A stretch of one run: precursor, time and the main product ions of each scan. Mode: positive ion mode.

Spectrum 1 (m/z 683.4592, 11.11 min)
{"mass_to_charge": [110.1035, 125.0013, 133.1004, 146.9846, 155.0644, 165.0890, 221.1120, 226.9523, 249.2073, 280.1666, 318.2466, 373.2492, 419.2323, 453.2202, 458.2999, 543.3146, 559.1960, 574.9532, 589.2715, 611.3474, 613.3164, 614.3427, 618.1299, 650.4252, 680.4100, 680.5034, 681.3392, 681.4252], "y": [68, 79, 70, 96, 67, 62, 71, 70, 77, 58, 70, 77, 64, 58, 74, 73, 58, 58, 70, 78, 59, 100, 59, 66, 60, 63, 62, 99]}

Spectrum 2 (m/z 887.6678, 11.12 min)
{"mass_to_charge": [104.1063, 131.9895, 143.0960, 146.9822, 226.9509, 416.2679, 455.3106, 456.3113, 483.2614, 555.3027, 560.4953, 571.4665, 590.0349, 618.8869, 634.4353, 683.4848, 742.5654, 744.8317, 754.5422, 755.5344, 759.4954, 816.5088, 817.4919, 818.5118, 818.6216, 819.4717, 819.6298, 823.5264], "y": [6, 6, 9, 11, 6, 7, 100, 29, 6, 7, 7, 9, 7, 6, 6, 7, 13, 6, 14, 9, 6, 9, 8, 7, 7, 7, 9, 6]}

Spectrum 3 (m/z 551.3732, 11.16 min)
{"mass_to_charge": [129.0689, 158.9766, 185.0694, 188.1049, 226.9427, 227.1255, 228.1912, 239.0925, 245.1040, 263.2408, 275.0377, 276.0430, 283.2624, 295.0792, 355.0693, 421.2148, 464.3106, 464.7372, 465.2346, 479.3293, 481.2609, 482.2602, 483.2688, 487.5356, 507.9611, 535.2670, 538.4431, 549.3126], "y": [32, 25, 28, 26, 31, 27, 31, 24, 27, 28, 31, 31, 34, 25, 30, 26, 34, 28, 35, 34, 100, 35, 25, 32, 26, 38, 29, 60]}

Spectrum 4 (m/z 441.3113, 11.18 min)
{"mass_to_charge": [129.9973, 130.8334, 199.0993, 215.0864, 230.1127, 245.0636, 271.9956, 273.0498, 275.1170, 276.1290, 291.6784, 304.9657, 333.1212, 357.1456, 382.0181, 399.2278, 403.3567, 404.2442, 407.3261, 438.2359, 438.4910, 439.2451, 439.3360, 439.5005], "y": [63, 37, 41, 48, 55, 32, 44, 35, 49, 50, 44, 49, 34, 47, 43, 38, 46, 47, 44, 31, 100, 97, 35, 46]}

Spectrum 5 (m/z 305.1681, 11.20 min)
{"mass_to_charge": [129.9905, 139.0601, 158.9711, 195.8477, 217.0017, 218.2608, 222.7750, 227.0416, 231.0915, 262.1251, 273.7076, 275.0317, 287.7434, 294.7341, 302.1267, 302.9919, 303.1022, 303.1685], "y": [34, 25, 34, 30, 30, 24, 27, 38, 34, 39, 34, 46, 33, 42, 36, 24, 100, 34]}

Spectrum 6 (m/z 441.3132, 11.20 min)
{"mass_to_charge": [147.1054, 148.9887, 151.1481, 153.9987, 186.0912, 201.0945, 214.1158, 215.0542, 275.1083, 277.1117, 289.2235, 310.1327, 318.1086, 319.2628, 335.9375, 353.2272, 355.2455, 381.2406, 382.3291, 385.2484, 389.8268, 393.3188, 399.2396, 438.1596, 438.2341, 439.2457, 439.2847, 439.3423], "y": [40, 25, 33, 29, 36, 32, 32, 30, 30, 26, 25, 36, 28, 34, 28, 34, 25, 27, 34, 30, 30, 26, 47, 26, 100, 27, 24, 28]}

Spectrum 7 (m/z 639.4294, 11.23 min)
{"mass_to_charge": [163.0049, 165.0892, 177.1633, 192.9435, 200.9507, 214.1245, 227.0476, 247.2110, 248.2162, 255.2297, 283.2524, 287.1532, 311.3006, 361.1194, 469.2515, 498.8907, 504.9167, 520.6846, 533.7998, 553.2975, 570.3124, 571.2664, 573.1998, 591.9509, 635.3084, 635.4639, 637.3956, 637.4615], "y": [71, 48, 62, 52, 54, 67, 51, 58, 60, 55, 88, 48, 54, 49, 52, 49, 48, 51, 58, 52, 57, 55, 55, 48, 56, 53, 75, 100]}

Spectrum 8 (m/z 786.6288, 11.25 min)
{"mass_to_charge": [146.9840, 151.1604, 161.0979, 173.0251, 184.0721, 185.0757, 208.2097, 307.2980, 308.1635, 337.2700, 362.9442, 400.9869, 437.2026, 459.2511, 514.4298, 563.8975, 581.8635, 625.5181, 709.5085, 742.5549, 754.5292, 766.5558, 768.5915, 769.5977, 782.5691, 783.0084, 783.5682, 784.5735], "y": [9, 4, 5, 5, 100, 6, 4, 5, 5, 10, 4, 4, 4, 5, 4, 4, 5, 6, 6, 5, 7, 6, 5, 6, 21, 6, 14, 11]}

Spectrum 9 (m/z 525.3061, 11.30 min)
{"mass_to_charge": [122.0936, 137.0965, 158.9612, 167.1073, 179.0752, 214.1218, 218.1082, 226.9549, 256.9747, 265.9563, 276.1623, 336.7479, 361.1121, 399.3434, 437.2319, 441.1595, 455.2735, 455.3117, 456.3396, 459.1466, 459.9081, 464.3217, 495.2628, 509.2987, 521.3163, 522.2517, 522.3072, 523.4348], "y": [52, 52, 34, 34, 60, 46, 41, 51, 56, 39, 40, 39, 36, 48, 40, 38, 49, 100, 46, 49, 46, 40, 39, 48, 42, 39, 48, 38]}

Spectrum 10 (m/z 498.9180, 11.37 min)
{"mass_to_charge": [158.9643, 165.0871, 175.0095, 226.9504, 229.0642, 283.1761, 315.2135, 319.1464, 325.0952, 333.1086, 362.9230, 363.9272, 373.1469, 415.2553, 428.2765, 430.9172, 431.9073, 433.1942, 455.3117, 456.3184, 456.8462, 457.0674, 463.2686, 464.2796, 476.9466, 496.2356, 496.2958, 497.2629], "y": [14, 10, 14, 100, 10, 15, 11, 13, 12, 10, 32, 19, 10, 12, 12, 11, 12, 12, 40, 18, 12, 12, 12, 10, 11, 10, 12, 24]}

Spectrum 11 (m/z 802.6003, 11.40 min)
{"mass_to_charge": [146.8622, 146.9795, 164.0025, 182.7900, 184.0723, 185.0721, 226.9519, 295.2236, 307.2987, 356.1922, 364.3034, 368.3700, 432.9294, 492.2399, 529.2971, 542.2694, 621.5132, 628.5735, 635.3102, 665.4207, 731.4246, 746.6027, 765.4785, 798.4621, 799.4683, 799.6037, 800.6169, 800.6899], "y": [24, 46, 24, 30, 100, 24, 45, 23, 26, 34, 28, 31, 28, 23, 24, 26, 23, 28, 26, 25, 23, 28, 23, 23, 50, 25, 35, 24]}

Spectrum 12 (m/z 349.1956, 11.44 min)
{"mass_to_charge": [151.9339, 240.1453, 255.8780, 271.2375, 280.1364, 281.9374, 292.8103, 295.0547, 305.9803, 341.3149, 347.1317, 347.1621, 347.2115], "y": [40, 38, 36, 56, 59, 38, 54, 42, 37, 45, 100, 43, 54]}

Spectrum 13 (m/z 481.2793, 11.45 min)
{"mass_to_charge": [133.0865, 168.0210, 173.0691, 193.0786, 209.0396, 213.1615, 266.3287, 275.1606, 287.1492, 309.1274, 312.2871, 339.8829, 399.6802, 400.1696, 413.9652, 419.9981, 423.2089, 439.2630, 441.2946, 442.2999, 448.2231, 449.8842, 467.3518, 468.2469, 478.2314, 478.2879, 479.2512, 479.3433], "y": [54, 39, 36, 53, 39, 48, 40, 51, 38, 39, 50, 43, 62, 43, 42, 44, 38, 48, 74, 74, 46, 50, 44, 39, 46, 42, 100, 47]}

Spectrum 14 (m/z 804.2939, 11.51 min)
{"mass_to_charge": [146.9814, 147.0645, 184.0726, 185.0750, 223.0544, 304.9797, 339.2979, 355.0649, 359.0545, 360.0650, 371.0958, 445.1134, 446.1143, 467.1019, 468.1088, 541.1119, 542.1221, 543.1102, 599.4973, 602.5018, 615.1446, 721.3424, 800.5957, 801.1597, 801.5748, 802.1444, 802.5569, 802.6110], "y": [36, 19, 65, 15, 15, 16, 16, 17, 71, 22, 30, 17, 22, 58, 30, 100, 44, 22, 21, 15, 16, 16, 23, 50, 38, 16, 28, 30]}

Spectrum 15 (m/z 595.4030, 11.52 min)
{"mass_to_charge": [142.0060, 184.1100, 199.0822, 213.1215, 242.2842, 255.2776, 271.1662, 313.2732, 321.8670, 327.1389, 331.1706, 377.2155, 423.5008, 427.2964, 459.9122, 481.2831, 525.2994, 526.2874, 527.2975, 529.4377, 534.7291, 548.2751, 586.8942, 592.5164, 593.1766, 593.3074, 593.3730, 593.8649], "y": [47, 42, 59, 57, 59, 42, 46, 39, 52, 45, 48, 46, 52, 47, 47, 45, 90, 56, 52, 40, 47, 41, 56, 61, 53, 71, 100, 50]}

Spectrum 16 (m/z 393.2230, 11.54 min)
{"mass_to_charge": [158.9613, 171.0603, 174.9962, 184.0751, 187.0563, 189.8941, 209.1066, 230.1765, 245.0952, 297.0653, 307.1171, 307.3507, 317.9460, 321.1967, 323.1715, 350.3324, 362.1870, 391.1839, 391.3295], "y": [49, 58, 64, 51, 58, 58, 53, 62, 62, 54, 55, 62, 50, 66, 61, 58, 100, 92, 64]}

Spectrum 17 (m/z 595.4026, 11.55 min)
{"mass_to_charge": [130.9862, 156.1395, 184.1075, 261.1281, 288.1660, 294.9397, 340.7137, 369.2278, 369.2905, 374.1080, 483.0486, 485.3645, 509.2608, 514.2365, 525.2861, 526.2883, 528.2443, 548.2711, 548.3130, 570.9833, 571.6396, 575.4083, 579.3906, 591.8988, 592.3415, 592.3820, 593.5165, 593.8801], "y": [45, 45, 57, 48, 43, 47, 42, 76, 48, 42, 49, 54, 43, 44, 100, 48, 46, 47, 42, 45, 46, 48, 51, 58, 56, 47, 49, 56]}

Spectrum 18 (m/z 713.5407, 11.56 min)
{"mass_to_charge": [138.1142, 147.9539, 151.0750, 184.0687, 205.1952, 209.0491, 226.9462, 265.1396, 283.2631, 315.6833, 325.2098, 379.9219, 430.9072, 439.3150, 521.1080, 540.6949, 630.3150, 644.5247, 647.5487, 649.5196, 657.3973, 678.4055, 678.9756, 709.5323, 710.5690, 711.1737, 711.4343, 711.6937], "y": [23, 21, 28, 72, 24, 19, 40, 32, 21, 32, 27, 24, 20, 20, 20, 28, 23, 26, 20, 26, 23, 20, 20, 19, 24, 21, 100, 24]}

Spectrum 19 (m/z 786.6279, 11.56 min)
{"mass_to_charge": [125.0084, 146.9789, 149.1300, 166.0624, 178.9903, 184.0738, 205.1582, 228.9617, 329.0926, 337.0989, 337.2580, 431.9196, 441.3105, 475.2535, 485.1981, 510.9170, 545.3403, 563.5583, 587.5604, 697.0993, 724.4942, 770.5662, 781.1069, 782.5539, 783.1868, 784.1885, 784.5779, 784.6751], "y": [9, 7, 7, 6, 7, 100, 6, 6, 6, 6, 7, 7, 6, 7, 6, 7, 7, 7, 6, 7, 7, 6, 7, 23, 10, 10, 26, 6]}

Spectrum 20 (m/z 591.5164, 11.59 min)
{"mass_to_charge": [133.0847, 165.0025, 173.0775, 184.8883, 216.9217, 241.0317, 245.1479, 252.0646, 295.1889, 330.2880, 355.0698, 375.1282, 434.8432, 455.3105, 525.2924, 526.2867, 527.2880, 527.3617, 540.4862, 541.3515, 547.2742, 548.3265, 550.4437, 567.4419, 573.4005, 589.3447, 589.3973, 589.4298], "y": [24, 29, 26, 21, 20, 23, 22, 22, 27, 27, 25, 30, 24, 27, 100, 43, 21, 21, 21, 28, 29, 24, 24, 21, 33, 25, 27, 40]}

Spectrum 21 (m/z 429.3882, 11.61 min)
{"mass_to_charge": [109.1039, 135.0842, 147.0814, 158.9630, 159.0765, 160.1196, 163.1100, 165.0901, 175.1039, 187.1077, 191.1056, 204.1133, 205.1265, 219.1387, 226.9502, 248.0533, 294.2904, 303.0752, 317.2542, 327.2036, 338.3450, 358.9451, 363.9189, 415.2512, 426.2770, 426.3633, 427.2206, 427.2677], "y": [11, 13, 11, 18, 12, 12, 31, 42, 12, 11, 11, 17, 12, 18, 100, 10, 11, 10, 11, 11, 11, 10, 10, 16, 13, 12, 17, 10]}

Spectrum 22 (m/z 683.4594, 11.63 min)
{"mass_to_charge": [109.8659, 155.0748, 184.0750, 255.9330, 267.1907, 306.1519, 316.1958, 341.0294, 365.0739, 401.7844, 429.0833, 430.9192, 463.2465, 505.1096, 508.0829, 511.9019, 549.0210, 573.8914, 608.5286, 613.3317, 613.3871, 617.5101, 618.5154, 619.3581, 651.9398, 665.4503, 679.9457, 681.4108], "y": [38, 34, 36, 34, 32, 35, 34, 32, 36, 33, 36, 34, 33, 32, 34, 32, 35, 43, 37, 44, 36, 100, 57, 45, 45, 40, 40, 51]}

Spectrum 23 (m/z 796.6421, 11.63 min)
{"mass_to_charge": [120.9628, 137.1339, 146.9819, 184.0718, 194.9998, 197.0862, 226.9550, 337.2730, 338.2880, 339.2843, 341.2940, 359.2567, 404.9130, 430.9210, 457.2292, 459.2444, 590.5795, 591.5312, 711.5286, 727.4665, 728.4669, 729.4716, 736.5244, 742.5657, 792.6024, 793.6082, 794.5222, 794.6046], "y": [13, 13, 54, 100, 12, 12, 36, 23, 16, 21, 12, 18, 13, 14, 26, 28, 13, 13, 12, 24, 16, 14, 16, 20, 12, 23, 22, 42]}

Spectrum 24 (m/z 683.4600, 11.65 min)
{"mass_to_charge": [114.0868, 132.9860, 166.1263, 253.1904, 280.2106, 301.9923, 342.0221, 362.9216, 407.2101, 487.6899, 512.1314, 597.3223, 604.4423, 607.1943, 611.3636, 613.3481, 617.4014, 617.5117, 618.5177, 636.3124, 642.4448, 646.9255, 680.5019, 680.5240, 680.5820, 680.9879, 681.4135, 681.5122], "y": [23, 27, 20, 27, 24, 22, 22, 23, 21, 20, 20, 35, 21, 28, 25, 21, 19, 100, 47, 20, 20, 22, 30, 25, 25, 31, 28, 24]}

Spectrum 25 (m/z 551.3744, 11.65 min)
{"mass_to_charge": [135.0774, 147.0139, 158.9587, 166.0956, 170.2104, 179.0007, 184.0696, 201.0750, 265.9579, 287.1569, 303.1430, 305.1189, 325.9993, 327.2254, 352.0658, 352.8950, 380.1620, 469.3813, 470.3172, 481.2595, 503.2543, 509.9905, 525.5952, 535.5532, 548.3126, 548.3795, 549.3450, 549.3986], "y": [21, 27, 22, 24, 23, 22, 26, 21, 26, 21, 28, 21, 25, 23, 24, 21, 25, 27, 27, 100, 47, 27, 26, 25, 24, 23, 27, 21]}

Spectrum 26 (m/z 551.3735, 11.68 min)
{"mass_to_charge": [125.1128, 127.0451, 154.0606, 155.0673, 171.0576, 199.0826, 200.0888, 201.0722, 209.0387, 226.9549, 251.8278, 253.1745, 258.0986, 305.2404, 316.1108, 401.9239, 469.1658, 481.2612, 482.2614, 503.2450, 508.7691, 531.5137, 533.3362, 547.9073, 548.3405, 549.3030, 549.4125, 549.8090], "y": [30, 29, 30, 26, 28, 28, 30, 37, 26, 30, 26, 39, 27, 28, 32, 31, 36, 100, 28, 33, 32, 30, 27, 28, 53, 49, 27, 38]}

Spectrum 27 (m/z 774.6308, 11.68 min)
{"mass_to_charge": [124.9998, 125.1306, 146.9813, 158.9637, 184.0722, 185.0776, 189.1599, 204.1135, 226.9506, 314.2729, 337.2687, 339.2962, 340.2876, 362.9240, 419.2495, 430.9092, 465.2439, 523.2715, 533.9382, 593.5306, 594.4739, 634.9130, 713.4900, 769.5999, 770.4868, 771.4861, 772.4875, 772.6176], "y": [9, 8, 17, 14, 100, 16, 9, 9, 15, 8, 13, 17, 9, 14, 8, 11, 8, 9, 8, 8, 9, 9, 8, 12, 9, 70, 53, 46]}

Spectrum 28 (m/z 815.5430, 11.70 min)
{"mass_to_charge": [146.9835, 184.0707, 184.0991, 185.0749, 211.1452, 226.9518, 247.2017, 262.1091, 307.1863, 401.9355, 461.2124, 463.2144, 464.2266, 479.2288, 486.1881, 489.3649, 490.3997, 524.3730, 686.5068, 689.9202, 743.5912, 759.5046, 759.5446, 797.6507, 812.5478, 812.6163, 813.6155, 813.7667], "y": [11, 100, 11, 12, 10, 11, 13, 11, 13, 12, 13, 24, 12, 20, 12, 12, 11, 15, 13, 12, 20, 15, 21, 10, 10, 10, 21, 10]}

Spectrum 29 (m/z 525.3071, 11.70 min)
{"mass_to_charge": [121.1041, 167.1792, 185.0722, 199.0880, 210.1161, 255.1917, 265.9723, 266.2847, 267.2759, 287.1465, 339.1322, 383.2323, 418.0158, 454.9718, 455.2095, 455.3284, 459.2808, 460.1595, 480.2665, 483.3277, 518.3177, 522.3033, 522.5184, 522.6009, 523.2119, 523.2955, 523.4695, 523.5031], "y": [36, 40, 34, 40, 39, 46, 45, 100, 78, 41, 33, 39, 43, 33, 36, 35, 38, 32, 34, 37, 33, 39, 41, 70, 33, 44, 42, 32]}

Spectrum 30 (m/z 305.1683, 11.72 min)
{"mass_to_charge": [95.1042, 129.0669, 135.8671, 146.1060, 147.0936, 157.8596, 160.9718, 182.0965, 213.9648, 224.9395, 246.7894, 247.1208, 248.8910, 275.0356, 276.0369, 303.0617, 303.1084], "y": [27, 37, 28, 33, 24, 29, 26, 43, 32, 28, 34, 25, 29, 31, 35, 25, 100]}

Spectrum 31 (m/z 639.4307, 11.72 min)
{"mass_to_charge": [120.9992, 217.1076, 222.1523, 248.2166, 250.2613, 264.2688, 265.9597, 282.2694, 283.2596, 363.2289, 364.9296, 368.3009, 376.0037, 393.2328, 443.8090, 464.8796, 527.2296, 530.3818, 540.8752, 554.2969, 569.3109, 571.8632, 606.3372, 618.6266, 620.6111, 637.3120, 637.4697, 637.6348], "y": [50, 46, 46, 53, 64, 46, 66, 48, 45, 51, 54, 55, 50, 64, 49, 45, 54, 51, 48, 49, 100, 48, 47, 70, 48, 65, 65, 54]}

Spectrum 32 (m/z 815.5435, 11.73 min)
{"mass_to_charge": [113.9339, 146.9808, 184.0722, 185.0798, 335.1838, 337.1353, 362.9200, 372.1980, 462.2196, 463.2195, 464.2171, 465.2400, 479.2193, 481.2162, 481.2552, 561.4961, 590.1382, 612.8555, 613.5353, 634.8734, 769.3963, 799.0348, 811.5482, 811.6259, 812.6423, 812.6910, 813.5963, 813.6354], "y": [29, 100, 77, 26, 29, 27, 32, 30, 26, 61, 37, 38, 44, 31, 28, 26, 26, 26, 26, 31, 30, 26, 33, 30, 77, 29, 31, 31]}

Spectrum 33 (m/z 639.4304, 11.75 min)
{"mass_to_charge": [231.1859, 262.1323, 264.2611, 266.3007, 281.2643, 283.1159, 312.2956, 313.2808, 343.2820, 385.1400, 406.2316, 429.2941, 432.9292, 473.3299, 484.2127, 523.9460, 552.6732, 553.3141, 554.2645, 574.5068, 618.6135, 623.4263, 636.3865, 636.4425, 636.9307, 637.1918, 637.3485, 637.3992], "y": [52, 62, 100, 57, 56, 44, 67, 46, 46, 46, 72, 48, 59, 48, 54, 59, 46, 52, 52, 46, 92, 56, 75, 61, 51, 46, 86, 83]}

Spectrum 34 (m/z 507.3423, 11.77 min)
{"mass_to_charge": [119.0224, 163.8979, 165.0793, 188.1026, 243.1213, 292.2364, 304.9766, 313.1960, 362.9219, 381.2997, 384.1643, 391.8689, 392.9250, 421.2116, 423.1492, 425.0134, 435.2211, 437.2398, 437.3072, 438.2450, 441.2953, 443.1931, 459.2155, 499.5450, 504.2898, 504.3584, 505.1903, 505.3085], "y": [36, 33, 30, 44, 42, 39, 38, 29, 34, 41, 31, 30, 29, 38, 36, 35, 41, 82, 30, 35, 32, 42, 32, 30, 48, 42, 30, 100]}

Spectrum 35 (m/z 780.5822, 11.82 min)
{"mass_to_charge": [111.1163, 146.9794, 184.0726, 210.9862, 214.8326, 239.2341, 293.6968, 309.1771, 362.9289, 375.0931, 389.3022, 390.3071, 427.2674, 443.2719, 575.5051, 576.4864, 597.4852, 599.4872, 599.5262, 643.5302, 644.5436, 657.2532, 715.3965, 765.4323, 768.5637, 777.4120, 777.5165, 778.5267], "y": [11, 38, 100, 12, 13, 14, 17, 14, 10, 11, 36, 11, 11, 13, 32, 11, 15, 12, 10, 28, 15, 11, 12, 12, 17, 13, 17, 16]}

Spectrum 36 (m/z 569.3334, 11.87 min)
{"mass_to_charge": [158.9613, 158.9861, 163.1243, 226.9492, 243.1178, 243.9374, 264.9285, 294.9357, 299.0741, 303.0716, 362.9219, 371.2230, 430.9132, 437.2357, 442.7400, 487.2194, 487.3687, 500.8255, 501.2709, 504.9256, 523.3710, 526.9272, 527.2515, 552.6110, 560.9907, 566.3317, 567.2951, 567.4405], "y": [50, 52, 42, 72, 34, 66, 36, 32, 48, 45, 82, 35, 37, 32, 45, 34, 29, 30, 31, 32, 28, 36, 34, 32, 31, 32, 100, 34]}

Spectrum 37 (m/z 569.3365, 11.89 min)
{"mass_to_charge": [132.9882, 151.9662, 158.9650, 167.0712, 226.9497, 247.2079, 269.2431, 294.9390, 296.9311, 311.1673, 362.9277, 375.8757, 419.1066, 428.9428, 430.9110, 437.2690, 455.2307, 456.2160, 467.0949, 501.3200, 507.2172, 549.8225, 559.8746, 566.6171, 566.6881, 567.2923, 567.3752, 567.4841], "y": [34, 30, 42, 33, 100, 25, 25, 25, 31, 28, 53, 31, 28, 33, 90, 28, 26, 29, 26, 36, 25, 34, 31, 54, 32, 28, 47, 31]}

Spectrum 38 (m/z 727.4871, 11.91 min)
{"mass_to_charge": [203.1906, 214.1129, 236.9870, 238.9173, 242.0767, 252.9591, 270.9765, 295.1921, 309.2086, 384.8503, 399.2199, 478.9115, 522.7842, 543.4454, 544.4337, 583.5201, 614.4612, 617.5154, 620.5272, 641.3486, 654.4357, 657.3748, 658.3543, 661.4385, 685.4178, 717.8944, 724.3663, 725.4221], "y": [69, 64, 69, 62, 64, 66, 62, 74, 62, 90, 65, 64, 69, 74, 75, 73, 71, 100, 68, 68, 73, 65, 62, 66, 65, 82, 69, 75]}

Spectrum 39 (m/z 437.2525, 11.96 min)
{"mass_to_charge": [155.1388, 173.0457, 187.8292, 232.9793, 243.1516, 247.2795, 252.8765, 261.1658, 265.9557, 294.3582, 298.3344, 315.1134, 315.1593, 323.1669, 329.6836, 346.1471, 349.1853, 372.8995, 381.8037, 400.4247, 403.2602, 411.9966, 424.9833, 434.2159, 434.2563, 435.2281], "y": [93, 92, 63, 100, 66, 66, 97, 97, 75, 63, 73, 80, 69, 95, 75, 61, 80, 88, 68, 83, 73, 76, 64, 90, 61, 68]}

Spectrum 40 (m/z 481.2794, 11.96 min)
{"mass_to_charge": [127.1480, 166.0952, 173.0771, 194.1501, 217.1069, 224.9746, 243.1113, 244.8982, 257.2198, 259.9391, 261.0887, 263.1469, 275.9171, 288.8275, 347.1732, 359.1745, 407.1971, 419.1590, 419.2690, 441.2935, 446.2628, 474.3068, 478.3027, 478.3971, 479.2058, 479.2380, 479.2896, 479.3284], "y": [17, 19, 17, 16, 27, 23, 14, 18, 15, 20, 15, 15, 20, 18, 17, 25, 20, 24, 14, 100, 17, 23, 15, 15, 25, 34, 30, 15]}

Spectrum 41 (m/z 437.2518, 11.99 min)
{"mass_to_charge": [143.0624, 162.0178, 163.0730, 184.8903, 200.7696, 226.9391, 228.9666, 232.9728, 239.1350, 251.0571, 253.8705, 283.0742, 304.9613, 305.1941, 319.2264, 331.2962, 352.1204, 366.1679, 368.3793, 424.2448, 435.3685], "y": [72, 58, 62, 68, 43, 64, 53, 100, 43, 47, 59, 63, 56, 54, 74, 54, 44, 53, 51, 51, 49]}

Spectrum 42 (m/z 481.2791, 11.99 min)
{"mass_to_charge": [131.0288, 149.0223, 173.0768, 193.7868, 209.0366, 240.8331, 259.9162, 275.1042, 283.1713, 287.1423, 313.1347, 353.2899, 398.1024, 398.1501, 410.9709, 426.8919, 431.8554, 441.2971, 442.3015, 447.2924, 461.2855, 474.7958, 478.2397, 478.2833, 478.3224, 478.7446, 479.1974, 479.2932], "y": [38, 46, 34, 52, 37, 36, 36, 45, 44, 34, 43, 41, 36, 36, 37, 54, 36, 100, 56, 68, 39, 42, 52, 44, 46, 42, 41, 69]}

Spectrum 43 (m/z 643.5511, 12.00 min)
{"mass_to_charge": [107.0830, 129.9871, 199.1694, 226.9457, 232.9128, 234.0467, 265.2784, 283.0549, 301.0969, 311.1918, 339.7040, 363.1677, 429.2395, 467.9337, 507.0335, 554.3007, 574.5581, 628.6101, 639.3968, 640.3279, 640.4111, 640.5012, 640.5740, 640.8970, 641.2297, 641.3050, 641.4143, 641.4995], "y": [16, 15, 14, 16, 17, 14, 14, 15, 16, 16, 13, 14, 15, 14, 16, 13, 14, 16, 15, 19, 100, 15, 15, 14, 14, 19, 54, 13]}

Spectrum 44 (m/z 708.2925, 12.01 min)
{"mass_to_charge": [184.0726, 315.0592, 325.1410, 334.0805, 335.1941, 383.0905, 385.0845, 399.1118, 404.9325, 613.1756, 631.8181, 639.4055, 643.5228, 645.5298, 651.2056, 652.2086, 653.2087, 654.2039, 667.2372, 668.2377, 668.7255, 669.2322, 670.2363, 671.2133, 687.1011, 705.5249, 706.4304, 706.4952], "y": [15, 15, 10, 15, 10, 15, 13, 14, 11, 11, 11, 14, 47, 16, 38, 27, 14, 11, 100, 25, 11, 59, 22, 20, 10, 12, 12, 11]}

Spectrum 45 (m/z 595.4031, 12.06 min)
{"mass_to_charge": [167.0763, 173.1244, 189.0885, 197.2535, 200.1055, 226.9487, 243.1271, 256.9553, 309.0266, 326.9083, 331.1559, 332.2030, 347.1624, 354.8894, 391.9193, 398.9376, 452.0948, 453.3774, 455.0183, 461.9535, 469.2342, 525.2907, 526.2759, 539.2837, 579.8971, 593.2585, 593.3859, 593.6365], "y": [27, 33, 39, 33, 32, 28, 28, 30, 34, 43, 29, 38, 27, 27, 37, 30, 29, 43, 36, 43, 32, 100, 46, 30, 36, 38, 65, 27]}

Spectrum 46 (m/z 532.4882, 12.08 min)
{"mass_to_charge": [147.0814, 166.1749, 223.1078, 226.0505, 226.9567, 281.1370, 287.1028, 296.2014, 305.1568, 307.0818, 334.0951, 336.9303, 363.1566, 370.2425, 374.3192, 389.3008, 403.1570, 420.8681, 444.3240, 449.8516, 457.3131, 461.3340, 485.3681, 529.3110, 529.4193, 529.4880, 529.8163, 530.3215], "y": [59, 43, 42, 53, 47, 50, 46, 39, 48, 38, 45, 48, 39, 49, 56, 39, 38, 40, 49, 58, 56, 36, 38, 100, 41, 53, 56, 45]}

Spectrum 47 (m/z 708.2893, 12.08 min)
{"mass_to_charge": [121.0647, 184.0722, 185.0749, 186.0695, 197.9752, 226.9531, 233.0799, 277.1814, 291.2403, 304.9831, 321.1356, 336.9814, 414.2942, 444.1353, 534.4759, 597.0057, 622.0547, 638.5120, 639.4210, 643.5253, 644.5332, 645.5392, 668.2220, 668.2664, 671.1948, 704.5192, 704.5665, 706.4714], "y": [8, 20, 9, 8, 8, 8, 9, 8, 10, 8, 8, 11, 9, 9, 8, 8, 7, 9, 9, 100, 39, 11, 8, 11, 9, 10, 9, 15]}

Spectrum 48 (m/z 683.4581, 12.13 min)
{"mass_to_charge": [133.0819, 185.1184, 238.1771, 239.1729, 243.1213, 275.1154, 301.2288, 316.1853, 325.1845, 357.0746, 359.7941, 360.2131, 421.8896, 430.9070, 463.3023, 506.2416, 509.0791, 511.9106, 548.9466, 572.9292, 600.3311, 613.3387, 617.5107, 662.0062, 680.4950, 681.4404, 681.4911, 681.5320], "y": [58, 52, 48, 52, 68, 60, 58, 66, 56, 49, 55, 51, 51, 58, 52, 52, 54, 51, 59, 48, 66, 98, 74, 51, 63, 48, 66, 100]}

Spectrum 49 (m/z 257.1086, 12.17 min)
{"mass_to_charge": [102.9063, 133.0870, 134.0896, 154.0582, 167.0831, 175.0620, 185.0426, 187.0540, 205.0355, 209.2561, 212.1266, 239.1517, 251.0140, 255.1542, 255.1903], "y": [52, 100, 49, 55, 68, 39, 46, 52, 48, 41, 67, 54, 46, 36, 39]}

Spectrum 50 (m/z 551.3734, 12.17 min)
{"mass_to_charge": [170.0963, 215.0866, 227.2099, 243.1150, 264.2665, 268.3055, 280.2973, 349.1825, 355.1674, 420.9542, 437.9475, 457.2200, 465.2427, 469.1186, 469.1961, 481.2625, 482.2598, 503.2468, 518.5357, 519.3198, 534.5222, 535.0930, 537.4749, 546.6949, 548.3593, 548.3994, 549.3038, 549.3382], "y": [41, 36, 41, 36, 64, 39, 36, 34, 36, 37, 29, 34, 36, 30, 30, 100, 55, 64, 28, 40, 80, 40, 34, 29, 30, 32, 35, 64]}

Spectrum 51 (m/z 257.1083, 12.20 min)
{"mass_to_charge": [148.1113, 176.8170, 200.1481, 213.1392, 214.0115, 215.1802, 239.1531, 255.1127, 255.1820], "y": [42, 58, 43, 42, 39, 66, 100, 38, 48]}

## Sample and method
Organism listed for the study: Homo sapiens
Mass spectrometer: maXis
Preparation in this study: Samples extracted with ethyl acetate or methanol; analysed by LC-MS/MS on a maXis qTOF instrument.
Extract: methanol
Clinical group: cystic fibrosis
Dataset: Lung cysticFibrosis tandemMS
